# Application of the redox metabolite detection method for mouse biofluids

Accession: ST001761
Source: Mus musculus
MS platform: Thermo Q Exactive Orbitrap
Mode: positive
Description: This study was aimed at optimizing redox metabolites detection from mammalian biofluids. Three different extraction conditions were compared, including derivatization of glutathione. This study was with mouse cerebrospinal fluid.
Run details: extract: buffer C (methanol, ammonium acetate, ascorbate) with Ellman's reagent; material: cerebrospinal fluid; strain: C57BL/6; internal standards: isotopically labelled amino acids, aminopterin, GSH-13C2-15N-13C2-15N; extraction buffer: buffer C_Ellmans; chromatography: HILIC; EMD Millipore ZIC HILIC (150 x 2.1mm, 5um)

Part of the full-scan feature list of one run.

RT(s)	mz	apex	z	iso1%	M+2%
181	535.264	3.2e4	-	-	-
181	237.911	3.2e4	-	-	-
181	766.689	3.2e4	-	-	-
181	384.253	3.1e4	-	-	-
181	685.201	3.0e4	-	-	-
181	521.439	2.9e4	-	-	-
181	445.332	2.9e4	-	-	-
183	137.071	8.7e4	-	-	-
183	289.273	3.8e4	-	-	-
183	473.320	3.4e4	-	-	-
183	233.174	3.3e4	-	-	-
184	416.045	4.0e4	-	-	-
184	102.055	3.8e4	-	-	-
184	929.834	3.7e4	-	-	-
184	99.055	3.1e4	-	-	-
186	74.094	8.2e4	-	-	-
186	121.966	7.0e4	-	-	-
186	400.254	5.0e4	-	-	-
186	473.102	4.5e4	-	-	-
186	295.201	4.5e4	-	-	-
186	342.212	4.1e4	-	-	-
186	212.212	3.7e4	-	-	-
186	825.771	3.2e4	-	-	-
186	710.627	3.1e4	-	-	-
186	797.740	3.0e4	-	-	-
186	115.075	2.9e4	-	-	-
186	759.220	2.8e4	-	-	-
187	360.977	7.4e4	-	-	-
187	422.383	4.1e4	-	-	-
187	657.585	3.9e4	-	-	-
187	616.477	3.5e4	-	-	-
187	211.169	3.4e4	-	-	-
187	172.141	2.7e4	-	-	-
187	304.205	2.7e4	-	-	-
189	279.206	5.7e4	-	-	-
189	411.952	4.2e4	-	-	-
189	127.050	3.8e4	-	-	-
189	317.149	3.8e4	-	-	-
189	118.086	3.6e4	-	-	-
189	140.118	3.3e4	-	-	-
189	654.565	3.3e4	-	-	-
189	665.465	3.2e4	-	-	-
189	432.387	3.2e4	-	-	-
189	226.159	3.1e4	-	-	-
189	439.381	3.0e4	-	-	-
189	252.159	2.9e4	-	-	-
189	193.122	2.5e4	-	-	-
190	265.190	5.4e4	-	-	-
190	79.021	4.2e4	-	-	-
190	275.257	3.6e4	-	-	-
190	280.104	3.1e4	-	-	-
190	362.210	3.1e4	-	-	-
190	809.740	3.0e4	-	-	-
190	143.154	2.4e4	-	-	-
192	188.128	6.9e4	-	-	-
192	481.941	5.2e4	-	-	-
192	169.133	3.5e4	-	-	-
193	455.178	8.0e4	-	-	-
193	235.118	7.4e4	-	-	-
193	233.185	5.9e4	-	-	-
193	251.175	5.4e4	-	-	-
193	942.818	4.3e4	-	-	-
193	131.107	4.1e4	-	-	-
193	230.175	3.0e4	-	-	-
195	932.824	6.4e4	-	-	-
195	298.185	4.9e4	-	-	-
195	449.293	4.3e4	-	-	-
195	270.154	4.2e4	-	-	-
195	74.099	3.9e4	-	-	-
195	186.185	3.5e4	-	-	-
195	333.299	3.2e4	-	-	-
195	91.054	2.6e4	-	-	-
196	268.175	6.3e4	-	-	-
196	136.039	5.1e4	-	-	-
196	125.096	3.3e4	-	-	-
196	183.101	3.0e4	-	-	-
196	821.739	2.5e4	-	-	-
198	178.122	1.2e5	-	-	-
198	253.128	7.8e4	-	-	-
198	199.108	2.8e4	-	-	-
199	246.169	5.3e4	-	-	-
199	171.185	4.7e4	-	-	-
199	287.221	4.1e4	-	-	-
199	551.986	3.8e4	-	-	-
201	460.269	9.3e4	-	-	-
201	415.211	8.7e4	-	-	-
201	510.310	4.3e4	-	-	-
201	308.279	4.1e4	-	-	-
201	534.010	3.3e4	-	-	-
201	410.187	3.0e4	-	-	-
201	445.120	2.5e4	-	-	-
202	473.973	7.6e4	-	-	-
202	491.947	6.2e4	-	-	-
202	223.117	5.0e4	-	-	-
202	916.831	3.7e4	-	-	-
202	127.075	2.9e4	-	-	-
202	153.127	2.7e4	-	-	-
202	118.065	2.6e4	-	-	-
204	141.066	8.4e4	-	-	-
204	662.019	3.7e4	-	-	-
204	358.200	2.8e4	-	-	-
205	894.849	1.1e5	1	31	32
205	164.067	5.6e4	-	-	-
205	507.924	5.2e4	-	-	-
205	422.337	3.9e4	-	-	-
205	97.651	3.6e4	-	-	-
205	234.133	3.4e4	-	-	-
207	478.000	7.7e4	-	-	-
207	905.891	5.7e4	-	-	-
207	97.653	5.5e4	-	-	-
207	528.910	5.5e4	-	-	-
207	426.209	4.5e4	-	-	-
207	90.091	4.1e4	-	-	-
207	442.912	4.0e4	-	-	-
207	461.024	3.6e4	-	-	-
207	214.253	3.4e4	-	-	-
207	405.299	3.1e4	-	-	-
207	198.112	3.0e4	-	-	-
207	138.055	2.7e4	-	-	-
208	220.177	3.2e4	-	-	-
210	868.886	7.1e4	-	-	-
210	150.027	4.8e4	-	-	-
211	425.287	5.4e4	-	-	-
211	116.070	5.1e4	-	-	-
211	454.924	4.3e4	-	-	-
211	343.005	3.5e4	-	-	-
211	901.802	3.5e4	-	-	-
213	111.493	9.2e4	-	-	-
213	281.185	8.4e4	-	-	-
213	415.967	8.2e4	-	-	-
213	533.387	5.5e4	-	-	-
213	440.944	5.0e4	-	-	-
213	503.042	4.7e4	-	-	-
213	752.513	4.1e4	-	-	-
213	432.237	3.8e4	-	-	-
213	220.182	3.6e4	-	-	-
213	252.122	2.9e4	-	-	-
213	361.221	2.7e4	-	-	-
214	445.727	8.5e4	-	-	-
214	447.940	6.8e4	-	-	-
214	473.319	5.0e4	-	-	-
214	836.912	4.3e4	-	-	-
214	877.915	4.2e4	-	-	-
214	535.264	4.1e4	-	-	-
214	280.104	3.6e4	-	-	-
214	291.252	3.6e4	-	-	-
214	137.071	3.5e4	-	-	-
214	782.721	2.1e4	-	-	-
215	446.236	7.4e4	-	-	-
215	446.072	6.0e4	-	-	-
215	334.337	5.5e4	-	-	-
215	556.440	4.9e4	-	-	-
215	422.976	4.6e4	-	-	-
215	430.948	4.2e4	-	-	-
215	329.159	3.9e4	-	-	-
215	370.431	3.8e4	-	-	-
215	123.117	3.7e4	-	-	-
215	336.104	3.4e4	-	-	-
215	369.351	3.3e4	-	-	-
215	490.400	3.2e4	-	-	-
215	665.464	3.1e4	-	-	-
215	425.363	3.0e4	-	-	-
215	256.175	2.9e4	-	-	-
215	879.816	2.8e4	-	-	-
215	253.179	2.5e4	-	-	-
215	766.689	2.4e4	-	-	-
217	193.122	4.2e4	-	-	-
217	229.199	3.6e4	-	-	-
217	204.123	3.0e4	-	-	-
218	588.445	5.1e4	-	-	-
218	475.318	3.1e4	-	-	-
220	154.061	7.2e4	-	-	-
220	100.039	5.7e4	-	-	-
220	445.720	5.4e4	-	-	-
220	362.211	3.5e4	-	-	-
220	685.201	3.3e4	-	-	-
220	333.299	3.0e4	-	-	-
220	155.118	2.9e4	-	-	-
220	280.162	2.8e4	-	-	-
221	841.947	1.2e5	-	-	-
221	412.935	1.2e5	-	-	-
221	149.071	1.2e5	-	-	-
221	286.103	4.9e4	-	-	-
221	418.931	3.6e4	-	-	-
221	226.074	3.2e4	-	-	-
221	103.955	2.6e4	-	-	-
221	294.263	2.5e4	-	-	-
221	181.122	2.2e4	-	-	-
223	355.284	4.4e4	-	-	-
223	126.055	4.3e4	-	-	-
223	373.015	3.5e4	-	-	-
223	759.219	3.1e4	-	-	-
224	173.118	3.2e4	-	-	-
224	314.146	2.7e4	-	-	-
224	211.088	2.7e4	-	-	-
226	380.240	5.6e4	-	-	-
226	869.941	4.3e4	-	-	-
226	372.318	3.5e4	-	-	-
226	516.978	3.5e4	-	-	-
226	824.765	3.4e4	-	-	-
